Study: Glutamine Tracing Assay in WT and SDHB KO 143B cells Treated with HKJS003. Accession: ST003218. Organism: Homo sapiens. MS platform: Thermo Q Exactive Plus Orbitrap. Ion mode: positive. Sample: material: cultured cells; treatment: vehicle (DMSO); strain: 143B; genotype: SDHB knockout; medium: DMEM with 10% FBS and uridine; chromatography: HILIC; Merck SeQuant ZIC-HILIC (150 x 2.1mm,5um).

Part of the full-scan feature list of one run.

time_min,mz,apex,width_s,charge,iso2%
5.86,130.065,9.0e4,13,-,-
5.86,118.046,8.8e4,10,-,-
5.86,118.104,8.2e4,16,-,-
5.86,143.073,8.1e4,14,-,-
5.86,420.094,8.0e4,14,-,-
5.86,100.022,6.2e4,16,-,-
5.86,460.149,6.1e4,12,-,-
5.86,142.065,6.0e4,7,-,-
5.86,365.207,5.9e4,10,-,-
5.86,383.218,5.5e4,17,-,-
5.86,115.070,5.0e4,32,-,-
5.89,178.074,4.6e5,17,-,-
5.89,189.087,3.9e5,14,-,-
5.89,130.050,2.6e5,17,-,-
5.89,234.054,2.4e5,11,-,-
5.89,170.060,1.7e5,14,-,-
5.89,195.095,1.2e5,11,-,-
5.89,84.045,1.1e5,39,-,-
5.89,428.276,1.0e5,42,-,-
5.89,106.053,1.0e5,102,-,-
5.89,139.087,8.7e4,12,-,-
5.89,135.061,7.9e4,17,-,-
5.89,176.038,7.8e4,17,-,-
5.89,172.097,6.0e4,25,-,-
5.89,388.254,5.7e4,14,-,-
5.89,475.133,5.4e4,9,-,-
5.89,302.121,4.6e4,19,-,-
5.91,211.069,2.1e5,14,-,-
5.91,156.077,1.6e5,21,-,-
5.91,154.087,1.5e5,46,-,-
5.91,136.077,1.4e5,13,-,-
5.91,105.045,1.1e5,29,-,-
5.91,205.108,8.6e4,4,-,-
5.91,258.109,7.6e4,20,-,-
5.91,371.193,6.1e4,11,-,-
5.91,195.101,4.9e4,9,-,-
5.91,167.082,4.4e4,40,-,-
5.91,206.191,3.0e4,25,-,-
5.93,248.149,4.1e5,16,1,-
5.93,252.049,8.8e4,17,-,-
